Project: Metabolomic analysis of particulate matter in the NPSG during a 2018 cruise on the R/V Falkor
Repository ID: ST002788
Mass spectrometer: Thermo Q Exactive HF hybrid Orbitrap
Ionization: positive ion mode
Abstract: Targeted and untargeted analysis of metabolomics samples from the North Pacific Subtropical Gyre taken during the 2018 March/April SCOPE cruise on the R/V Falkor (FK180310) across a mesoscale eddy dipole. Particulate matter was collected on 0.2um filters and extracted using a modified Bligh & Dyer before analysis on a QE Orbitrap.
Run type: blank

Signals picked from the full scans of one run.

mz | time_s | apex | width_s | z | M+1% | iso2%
197.008 | 676 | 8.7e5 | 212 | - | - | -
241.019 | 677 | 3.6e5 | 208 | - | - | -
95.044 | 678 | 5.0e5 | 25 | - | - | -
94.546 | 678 | 4.2e5 | 299 | - | - | -
125.045 | 679 | 3.4e5 | 216 | - | - | -
141.051 | 683 | 6.6e6 | 217 | - | - | -
166.064 | 683 | 2.2e6 | 208 | - | - | -
87.092 | 688 | 3.6e5 | 109 | - | - | -
143.048 | 689 | 1.0e6 | 216 | - | - | -
353.055 | 689 | 6.9e5 | 24 | - | - | -
199.041 | 690 | 6.4e5 | 210 | - | - | -
82.538 | 690 | 5.7e5 | 35 | - | - | -
142.052 | 695 | 8.6e5 | 216 | - | - | -
158.015 | 699 | 7.5e5 | 212 | - | - | -
102.022 | 699 | 4.4e5 | 31 | - | - | -
155.982 | 700 | 8.7e5 | 212 | - | - | -
372.190 | 700 | 6.8e5 | 13 | - | - | -
148.060 | 700 | 4.7e5 | 10 | - | - | -
139.018 | 702 | 2.9e6 | 216 | 1 | 5 | -
95.044 | 704 | 4.9e5 | 64 | - | - | -
61.040 | 715 | 5.9e5 | 28 | - | - | -
83.015 | 717 | 5.4e5 | 146 | - | - | -
198.040 | 719 | 3.7e5 | 61 | - | - | -
82.538 | 720 | 5.9e5 | 53 | - | - | -
111.081 | 731 | 3.3e5 | 5 | - | - | -
102.022 | 775 | 4.7e5 | 75 | - | - | -
122.007 | 775 | 4.1e5 | 211 | - | - | -
87.092 | 788 | 2.7e6 | 4 | - | - | -
144.982 | 788 | 2.2e6 | 584 | - | - | -
118.086 | 788 | 1.2e6 | 562 | 1 | 5 | -
123.081 | 788 | 1.1e6 | 559 | - | - | -
126.103 | 788 | 1.0e6 | 7 | - | - | -
111.092 | 788 | 1.0e6 | 4 | - | - | -
353.936 | 788 | 8.7e5 | 9 | - | - | -
101.071 | 788 | 7.7e5 | 4 | - | - | -
97.076 | 788 | 7.3e5 | 4 | - | - | -
124.087 | 788 | 6.8e5 | 6 | - | - | -
98.072 | 788 | 5.3e5 | 4 | - | - | -
113.108 | 788 | 4.6e5 | 4 | - | - | -
97.065 | 788 | 4.6e5 | 54 | - | - | -
103.087 | 788 | 4.6e5 | 5 | - | - | -
355.934 | 788 | 4.0e5 | 4 | - | - | -
129.102 | 788 | 4.0e5 | 4 | - | - | -
95.086 | 788 | 3.7e5 | 343 | - | - | -
109.076 | 788 | 3.6e5 | 4 | - | - | -
140.082 | 788 | 3.4e5 | 4 | - | - | -
113.071 | 788 | 3.2e5 | 4 | - | - | -
127.087 | 788 | 3.0e5 | 4 | - | - | -
95.044 | 789 | 4.8e5 | 33 | - | - | -
166.046 | 810 | 1.4e6 | 195 | - | - | -
166.046 | 817 | 1.3e6 | 17 | - | - | -
296.046 | 817 | 6.0e5 | 206 | - | - | -
111.081 | 818 | 4.0e5 | 441 | - | - | -
100.025 | 822 | 3.1e6 | 216 | 1 | 3 | -
97.065 | 822 | 4.9e5 | 375 | - | - | -
101.026 | 822 | 3.9e5 | 50 | - | - | -
118.035 | 822 | 3.2e5 | 216 | 1 | 15 | -
338.342 | 828 | 1.3e6 | 441 | - | - | -
169.086 | 828 | 5.6e5 | 552 | - | - | -
146.980 | 829 | 9.4e5 | 577 | - | - | -
384.934 | 829 | 4.7e5 | 51 | - | - | -
223.977 | 829 | 4.3e5 | 56 | - | - | -
250.988 | 833 | 1.8e7 | 56 | 1 | 2 | -
265.003 | 833 | 1.2e6 | 54 | - | - | -
223.005 | 833 | 5.7e5 | 45 | - | - | -
282.279 | 833 | 5.6e5 | 458 | - | - | -
179.981 | 837 | 5.1e5 | 45 | 1 | 13 | -
218.975 | 838 | 1.6e6 | 50 | - | - | -
368.942 | 838 | 1.4e6 | 27 | 1 | 14 | 28
366.909 | 838 | 1.2e6 | 28 | - | - | -
810.907 | 838 | 8.0e5 | 20 | - | - | -
137.983 | 838 | 3.8e5 | 33 | - | - | -
465.926 | 839 | 8.9e6 | 23 | 1 | 17 | 31
580.920 | 839 | 2.9e6 | 23 | 1 | 18 | 39
593.003 | 839 | 1.5e6 | 17 | 1 | 11 | 24
481.903 | 839 | 8.3e5 | 22 | - | - | -
448.899 | 839 | 6.1e5 | 24 | 1 | 17 | 33
293.991 | 839 | 4.9e5 | 30 | 1 | 17 | 21
822.991 | 839 | 4.6e5 | 15 | 1 | 23 | 37
812.904 | 839 | 4.4e5 | 19 | 1 | 18 | 24
133.028 | 840 | 1.4e7 | 24 | - | - | -
248.022 | 840 | 5.5e6 | 22 | - | - | -
350.932 | 840 | 4.3e6 | 28 | 1 | 16 | 26
391.958 | 840 | 4.2e6 | 28 | 1 | 16 | 27
695.914 | 840 | 2.5e6 | 22 | 1 | 21 | 45
363.015 | 840 | 2.0e6 | 19 | - | - | -
230.995 | 840 | 1.6e6 | 22 | - | - | -
478.009 | 840 | 1.6e6 | 18 | 1 | 6 | 19
494.868 | 840 | 1.3e6 | 30 | 1 | 30 | 46
707.997 | 840 | 1.1e6 | 17 | 1 | 15 | 30
420.901 | 840 | 9.1e5 | 40 | - | - | -
252.964 | 840 | 7.9e5 | 29 | - | - | -
135.024 | 840 | 7.1e5 | 22 | - | - | -
250.017 | 840 | 5.6e5 | 21 | - | - | -
596.897 | 840 | 4.8e5 | 22 | - | - | -
94.546 | 840 | 4.8e5 | 29 | - | - | -
333.968 | 840 | 4.2e5 | 30 | - | - | -
339.345 | 840 | 3.6e5 | 96 | - | - | -
202.997 | 841 | 1.1e7 | 50 | - | - | -
276.964 | 841 | 6.1e6 | 34 | 1 | 15 | 21
94.046 | 841 | 3.9e6 | 688 | - | - | -
221.008 | 841 | 3.5e6 | 45 | - | - | -
317.991 | 841 | 1.9e6 | 31 | - | - | -
292.942 | 841 | 1.5e6 | 31 | - | - | -
294.975 | 841 | 1.2e6 | 29 | - | - | -
268.014 | 841 | 1.1e6 | 69 | - | - | -
367.959 | 841 | 7.2e5 | 23 | - | - | -
161.970 | 841 | 4.3e5 | 49 | 1 | 15 | -
319.987 | 841 | 4.2e5 | 31 | - | - | -
236.985 | 841 | 4.2e5 | 45 | - | - | -
422.898 | 841 | 3.6e5 | 39 | 1 | 24 | -
469.918 | 841 | 3.3e5 | 24 | - | - | -
246.021 | 842 | 1.4e6 | 45 | - | - | -
95.044 | 842 | 5.4e5 | 87 | - | - | -
222.008 | 843 | 4.3e5 | 44 | - | - | -
244.024 | 844 | 8.1e6 | 46 | 1 | 13 | -
260.001 | 845 | 1.2e6 | 44 | - | - | -
203.998 | 851 | 1.3e6 | 49 | - | - | -
204.995 | 854 | 1.7e6 | 49 | 1 | 4 | -
94.546 | 859 | 3.8e5 | 317 | - | - | -
242.977 | 865 | 4.0e5 | 50 | 1 | 28 | 31
284.003 | 869 | 3.5e5 | 53 | 1 | 30 | 33
296.046 | 875 | 6.3e5 | 307 | - | - | -
312.040 | 875 | 4.0e5 | 203 | - | - | -
181.031 | 891 | 2.4e6 | 287 | - | - | -
183.028 | 891 | 6.5e5 | 262 | - | - | -
122.006 | 891 | 3.2e5 | 25 | - | - | -
199.041 | 892 | 3.7e5 | 290 | - | - | -
313.000 | 901 | 4.6e5 | 290 | - | - | -
95.044 | 909 | 4.1e5 | 248 | - | - | -
182.031 | 910 | 5.7e5 | 287 | 1 | 5 | -
140.004 | 930 | 6.7e5 | 281 | - | - | -
197.008 | 942 | 5.7e5 | 291 | - | - | -
225.021 | 942 | 5.6e5 | 290 | - | - | -
239.021 | 942 | 4.2e5 | 225 | - | - | -
118.065 | 993 | 5.4e5 | 21 | - | - | -
158.015 | 1000 | 6.6e5 | 281 | - | - | -
83.015 | 1013 | 5.1e5 | 291 | - | - | -
118.065 | 1014 | 5.5e5 | 56 | - | - | -
84.012 | 1036 | 6.7e5 | 303 | - | - | -
118.065 | 1078 | 5.4e5 | 14 | - | - | -
61.040 | 1081 | 9.5e5 | 450 | - | - | -
155.982 | 1083 | 7.3e5 | 290 | - | - | -
97.992 | 1107 | 3.3e6 | 318 | 1 | 3 | -
82.538 | 1120 | 8.3e5 | 292 | - | - | -
101.026 | 1138 | 5.2e5 | 144 | - | - | -
118.065 | 1142 | 5.7e5 | 93 | - | - | -
102.022 | 1143 | 5.8e5 | 302 | - | - | -
100.025 | 1146 | 3.6e6 | 302 | - | - | -
95.044 | 1149 | 3.2e5 | 6 | - | - | -
118.035 | 1161 | 4.3e5 | 297 | - | - | -
122.006 | 1171 | 4.1e6 | 18 | 1 | 3 | 15
137.984 | 1171 | 4.1e5 | 20 | - | - | -
96.958 | 1172 | 8.2e5 | 26 | - | - | -
136.950 | 1172 | 5.3e5 | 36 | - | - | -
284.927 | 1172 | 4.9e5 | 19 | 1 | 24 | 26
80.980 | 1172 | 3.8e5 | 26 | - | - | -
120.972 | 1175 | 4.4e6 | 37 | 1 | 13 | -
123.007 | 1175 | 4.9e5 | 30 | - | - | -
350.899 | 1175 | 3.0e5 | 24 | - | - | -
244.935 | 1176 | 4.8e5 | 18 | 1 | 28 | -
188.942 | 1177 | 1.3e6 | 40 | - | - | -
186.944 | 1177 | 9.8e6 | 40 | - | - | -
202.922 | 1177 | 2.2e6 | 40 | - | - | -
162.929 | 1177 | 1.3e6 | 36 | - | - | -
122.970 | 1177 | 7.1e5 | 28 | - | - | -
272.970 | 1177 | 5.6e5 | 53 | - | - | -
416.871 | 1177 | 3.3e5 | 24 | - | - | -
334.865 | 1180 | 3.7e5 | 32 | - | - | -
122.006 | 1182 | 2.5e6 | 11 | - | - | -
95.044 | 1183 | 4.0e5 | 45 | - | - | -
292.908 | 1184 | 7.0e6 | 47 | - | - | -
226.936 | 1184 | 6.7e6 | 46 | 1 | 14 | 14
530.815 | 1184 | 1.6e6 | 33 | - | - | -
268.893 | 1184 | 1.5e6 | 45 | - | - | -
187.945 | 1184 | 1.1e6 | 31 | - | - | -
294.905 | 1184 | 9.3e5 | 44 | - | - | -
414.850 | 1184 | 4.9e5 | 42 | - | - | -
398.872 | 1187 | 2.6e6 | 50 | - | - | -
118.086 | 1187 | 7.7e5 | 41 | - | - | -
294.952 | 1187 | 3.4e5 | 31 | - | - | -
358.880 | 1188 | 4.9e6 | 47 | 1 | 16 | -
62.061 | 1188 | 1.8e6 | 4 | - | - | -
293.909 | 1188 | 9.7e5 | 40 | - | - | -
308.886 | 1188 | 9.4e5 | 46 | - | - | -
424.851 | 1188 | 7.9e5 | 19 | - | - | -
372.893 | 1188 | 3.9e5 | 38 | - | - | -
64.016 | 1190 | 2.3e6 | 13 | - | - | -
440.829 | 1190 | 3.9e5 | 35 | - | - | -
382.867 | 1190 | 3.0e5 | 38 | - | - | -
332.901 | 1192 | 9.4e5 | 39 | - | - | -
252.916 | 1192 | 4.0e5 | 41 | - | - | -
531.816 | 1193 | 4.9e5 | 37 | - | - | -
215.093 | 1193 | 4.5e5 | 317 | - | - | -
532.814 | 1193 | 3.8e5 | 35 | - | - | -
400.870 | 1193 | 3.7e5 | 47 | - | - | -
360.877 | 1195 | 8.0e5 | 42 | - | - | -
61.040 | 1195 | 6.3e5 | 23 | - | - | -
464.844 | 1195 | 3.1e6 | 53 | 1 | 22 | -
62.061 | 1195 | 1.7e6 | 9 | - | - | -
570.809 | 1195 | 1.6e6 | 45 | - | - | -
676.773 | 1195 | 8.7e5 | 49 | 1 | 23 | -
399.874 | 1196 | 4.7e5 | 43 | - | - | -
444.854 | 1200 | 4.1e5 | 47 | - | - | -
571.810 | 1200 | 3.6e5 | 33 | - | - | -
488.832 | 1200 | 3.4e5 | 22 | 2 | 36 | -
94.546 | 1203 | 3.1e5 | 26 | - | - | -
504.836 | 1205 | 5.7e5 | 41 | - | - | -
508.830 | 1205 | 3.1e5 | 4 | - | - | -
129.332 | 1210 | 3.8e5 | 13 | - | - | -
129.332 | 1214 | 4.1e5 | 9 | - | - | -
506.874 | 1218 | 4.2e5 | 8 | - | - | -
815.747 | 1220 | 5.4e5 | 16 | - | - | -
102.975 | 1220 | 3.7e5 | 53 | - | - | -
717.331 | 1221 | 7.1e5 | 41 | - | - | -
854.295 | 1221 | 5.8e5 | 39 | - | - | -
381.904 | 1221 | 5.1e5 | 83 | - | - | -
644.840 | 1222 | 4.5e5 | 32 | - | - | -
582.339 | 1222 | 3.2e5 | 34 | - | - | -
340.882 | 1223 | 5.0e7 | 85 | - | - | -
212.936 | 1223 | 5.8e6 | 94 | - | - | -
314.903 | 1223 | 5.5e6 | 80 | - | - | -
633.850 | 1223 | 9.7e5 | 62 | - | - | -
594.802 | 1223 | 7.5e5 | 48 | - | - | -
105.043 | 1223 | 3.6e5 | 27 | - | - | -
885.295 | 1223 | 3.3e5 | 4 | - | - | -
834.285 | 1223 | 3.2e5 | 34 | - | - | -
64.016 | 1224 | 6.7e6 | 45 | - | - | -
274.936 | 1224 | 3.4e6 | 94 | 1 | 5 | -
235.921 | 1224 | 2.8e6 | 89 | - | - | -
404.886 | 1224 | 5.6e5 | 73 | - | - | -
675.841 | 1224 | 4.9e5 | 16 | - | - | -
773.756 | 1224 | 3.2e5 | 9 | - | - | -
666.821 | 1224 | 3.1e5 | 6 | - | - | -
488.869 | 1226 | 4.3e5 | 71 | - | - | -
886.764 | 1226 | 3.2e5 | 44 | - | - | -
252.928 | 1226 | 5.1e6 | 89 | - | - | -
403.886 | 1226 | 8.6e5 | 72 | - | - | -
678.775 | 1226 | 5.6e5 | 64 | - | - | -
509.850 | 1226 | 5.5e5 | 44 | - | - | -
783.777 | 1226 | 3.3e5 | 4 | - | - | -
664.349 | 1226 | 3.1e5 | 47 | 2 | 74 | -
875.776 | 1227 | 8.4e5 | 34 | 1 | 21 | -
801.314 | 1227 | 7.2e5 | 40 | 2 | 125 | -
297.922 | 1227 | 6.4e5 | 86 | - | - | -
602.349 | 1227 | 5.8e5 | 15 | - | - | -
824.764 | 1227 | 5.0e5 | 37 | - | - | -
488.834 | 1227 | 3.6e5 | 9 | - | - | -
531.833 | 1227 | 3.1e5 | 42 | - | - | -
624.830 | 1227 | 3.1e5 | 11 | - | - | -
128.577 | 1228 | 5.1e5 | 29 | - | - | -
129.332 | 1228 | 4.8e5 | 7 | - | - | -
699.797 | 1229 | 3.8e5 | 27 | - | - | -
748.331 | 1229 | 3.3e5 | 27 | - | - | -
727.821 | 1230 | 3.3e6 | 51 | - | - | -
769.812 | 1230 | 3.2e6 | 52 | 1 | 20 | -
749.802 | 1230 | 1.4e6 | 36 | 1 | 23 | -
342.886 | 1230 | 1.2e6 | 78 | - | - | -
717.833 | 1230 | 1.1e6 | 55 | - | - | -
862.813 | 1230 | 1.1e6 | 60 | - | - | -
728.322 | 1230 | 7.3e5 | 42 | - | - | -
793.766 | 1230 | 6.6e5 | 5 | - | - | -
169.980 | 1230 | 6.0e5 | 84 | - | - | -
572.806 | 1230 | 4.9e5 | 52 | - | - | -
848.720 | 1230 | 4.5e5 | 25 | - | - | -
823.295 | 1230 | 4.2e5 | 39 | 2 | 123 | -
870.701 | 1230 | 3.6e5 | 43 | - | - | -
635.322 | 1230 | 3.4e5 | 16 | - | - | -
792.294 | 1230 | 3.3e5 | 22 | - | - | -
62.982 | 1231 | 5.2e7 | 98 | - | - | -
614.811 | 1231 | 4.7e6 | 62 | - | - | -
758.821 | 1231 | 3.1e6 | 48 | - | - | -
811.803 | 1231 | 2.6e6 | 54 | - | - | -
275.914 | 1231 | 2.5e6 | 89 | - | - | -
760.793 | 1231 | 2.2e6 | 55 | - | - | -
782.775 | 1231 | 2.0e6 | 60 | - | - | -
581.838 | 1231 | 2.0e6 | 56 | 1 | 11 | -
665.820 | 1231 | 1.8e6 | 57 | - | - | -
791.793 | 1231 | 1.4e6 | 50 | 1 | 20 | -
747.830 | 1231 | 1.3e6 | 51 | - | - | -
844.775 | 1231 | 1.2e6 | 56 | - | - | -
466.843 | 1231 | 1.0e6 | 82 | - | - | -
319.904 | 1231 | 9.6e5 | 78 | - | - | -
771.784 | 1231 | 7.3e5 | 43 | - | - | -
644.340 | 1231 | 6.5e5 | 41 | - | - | -
455.865 | 1231 | 6.2e5 | 10 | - | - | -
413.860 | 1231 | 6.2e5 | 17 | - | - | -
739.313 | 1231 | 5.1e5 | 25 | - | - | -
762.765 | 1231 | 4.5e5 | 18 | - | - | -
572.851 | 1231 | 4.3e5 | 49 | - | - | -
721.778 | 1231 | 3.7e5 | 10 | - | - | -
643.838 | 1232 | 3.3e6 | 57 | - | - | -
447.850 | 1232 | 1.2e6 | 64 | - | - | -
448.850 | 1232 | 6.5e5 | 64 | - | - | -
613.339 | 1232 | 4.5e5 | 19 | - | - | -
666.321 | 1232 | 4.0e5 | 29 | - | - | -
624.330 | 1232 | 3.2e5 | 35 | - | - | -
738.812 | 1233 | 4.8e6 | 61 | - | - | -
789.822 | 1233 | 9.7e5 | 46 | - | - | -
398.885 | 1233 | 7.9e5 | 56 | - | - | -
759.323 | 1233 | 7.0e5 | 43 | - | - | -
812.304 | 1233 | 6.9e5 | 42 | - | - | -
709.784 | 1233 | 6.2e5 | 35 | - | - | -
865.285 | 1233 | 4.7e5 | 4 | - | - | -
637.795 | 1233 | 4.2e5 | 22 | - | - | -
750.303 | 1233 | 3.7e5 | 11 | - | - | -
659.778 | 1233 | 3.4e5 | 26 | - | - | -
834.786 | 1233 | 3.4e5 | 7 | - | - | -
726.789 | 1233 | 3.0e5 | 5 | - | - | -
686.331 | 1233 | 7.0e5 | 44 | - | - | -
129.332 | 1233 | 5.0e5 | 8 | - | - | -
706.340 | 1233 | 4.3e5 | 28 | - | - | -
615.813 | 1233 | 3.6e5 | 53 | - | - | -
486.865 | 1235 | 1.2e7 | 73 | - | - | -
530.831 | 1235 | 5.3e6 | 58 | - | - | -
884.794 | 1235 | 2.5e6 | 61 | 1 | 15 | -
341.885 | 1235 | 2.1e6 | 72 | - | - | -
561.829 | 1235 | 1.1e6 | 52 | - | - | -
499.828 | 1235 | 9.0e5 | 47 | - | - | -
625.798 | 1235 | 8.4e5 | 50 | - | - | -
553.814 | 1235 | 7.6e5 | 61 | - | - | -
579.865 | 1235 | 7.5e5 | 56 | - | - | -
426.869 | 1235 | 4.7e5 | 56 | - | - | -
718.835 | 1235 | 3.6e5 | 57 | - | - | -
842.803 | 1236 | 2.1e6 | 49 | - | - | -
804.759 | 1236 | 1.8e6 | 59 | - | - | -
707.811 | 1236 | 1.6e6 | 45 | - | - | -
382.879 | 1236 | 7.0e5 | 71 | - | - | -
593.832 | 1236 | 4.9e5 | 54 | - | - | -
611.869 | 1236 | 4.5e5 | 64 | - | - | -
572.821 | 1236 | 3.4e5 | 18 | - | - | -
622.797 | 1236 | 3.2e5 | 45 | - | - | -
605.792 | 1237 | 8.3e5 | 49 | - | - | -
780.802 | 1238 | 2.1e6 | 51 | - | - | -
802.782 | 1238 | 9.1e5 | 42 | - | - | -
739.814 | 1238 | 6.0e5 | 52 | - | - | -
728.822 | 1238 | 4.6e5 | 38 | - | - | -
128.954 | 1239 | 4.2e8 | 105 | 1 | 1 | -
234.918 | 1239 | 1.1e8 | 95 | - | - | -
274.910 | 1239 | 9.4e7 | 88 | - | - | -
380.874 | 1239 | 3.2e7 | 80 | - | - | -
446.846 | 1239 | 2.2e7 | 70 | - | - | -
402.882 | 1239 | 1.6e7 | 83 | - | - | -
424.864 | 1239 | 1.4e7 | 73 | 1 | 6 | -
552.810 | 1239 | 1.1e7 | 64 | - | - | -
464.883 | 1239 | 1.0e7 | 84 | - | - | -
380.900 | 1239 | 9.7e6 | 86 | - | - | -
570.847 | 1239 | 9.6e6 | 69 | - | - | -
716.830 | 1239 | 9.2e6 | 61 | - | - | -
654.829 | 1239 | 8.2e6 | 64 | 1 | 10 | 4
676.811 | 1239 | 5.0e6 | 64 | 1 | 11 | 6
698.793 | 1239 | 3.7e6 | 61 | - | - | -
822.794 | 1239 | 3.3e6 | 60 | - | - | -
420.867 | 1239 | 3.3e6 | 71 | - | - | -
601.847 | 1239 | 2.9e6 | 58 | - | - | -
358.892 | 1239 | 2.7e6 | 72 | - | - | -
720.776 | 1239 | 2.4e6 | 61 | - | - | -
696.821 | 1239 | 2.3e6 | 57 | - | - | -
590.856 | 1239 | 2.3e6 | 59 | - | - | -
612.838 | 1239 | 2.3e6 | 57 | - | - | -
354.895 | 1239 | 2.1e6 | 74 | - | - | -
764.739 | 1239 | 1.8e6 | 54 | - | - | -
541.819 | 1239 | 1.6e6 | 57 | - | - | -
539.847 | 1239 | 1.6e6 | 56 | - | - | -
705.839 | 1239 | 1.6e6 | 57 | 1 | 16 | -
550.837 | 1239 | 1.4e6 | 53 | - | - | -
698.766 | 1239 | 1.2e6 | 57 | - | - | -
742.756 | 1239 | 1.2e6 | 66 | - | - | -
435.855 | 1239 | 1.0e6 | 53 | - | - | -
687.802 | 1239 | 1.0e6 | 33 | - | - | -
519.838 | 1239 | 9.6e5 | 58 | - | - | -
729.793 | 1239 | 8.4e5 | 41 | - | - | -
583.811 | 1239 | 7.8e5 | 49 | - | - | -
393.864 | 1239 | 7.5e5 | 26 | - | - | -
633.349 | 1239 | 7.4e5 | 16 | - | - | -
487.843 | 1239 | 6.5e5 | 57 | - | - | -
488.841 | 1239 | 5.1e5 | 28 | - | - | -
554.815 | 1239 | 4.1e5 | 56 | - | - | -
251.944 | 1239 | 3.5e5 | 18 | - | - | -
647.781 | 1239 | 3.1e5 | 18 | - | - | -
537.874 | 1239 | 3.1e5 | 22 | - | - | -
674.839 | 1240 | 3.4e6 | 59 | - | - | -
559.856 | 1240 | 1.8e6 | 57 | - | - | -
663.848 | 1240 | 1.7e6 | 57 | - | - | -
634.820 | 1240 | 1.4e6 | 45 | - | - | -
718.801 | 1240 | 1.1e6 | 47 | - | - | -
656.801 | 1240 | 1.1e6 | 46 | - | - | -
645.810 | 1240 | 9.4e5 | 47 | - | - | -
517.865 | 1240 | 9.3e5 | 59 | - | - | -
667.794 | 1240 | 8.9e5 | 48 | - | - | -
770.313 | 1240 | 7.5e5 | 36 | - | - | -
695.851 | 1240 | 4.8e5 | 61 | - | - | -
689.774 | 1240 | 4.5e5 | 17 | - | - | -
569.814 | 1240 | 3.5e5 | 32 | - | - | -
560.358 | 1240 | 3.1e5 | 42 | - | - | -
846.747 | 1240 | 3.0e5 | 20 | - | - | -
528.856 | 1241 | 1.4e6 | 53 | - | - | -
831.813 | 1241 | 7.6e5 | 43 | - | - | -
843.305 | 1241 | 7.1e5 | 26 | 2 | 52 | -
466.856 | 1241 | 7.0e5 | 53 | - | - | -
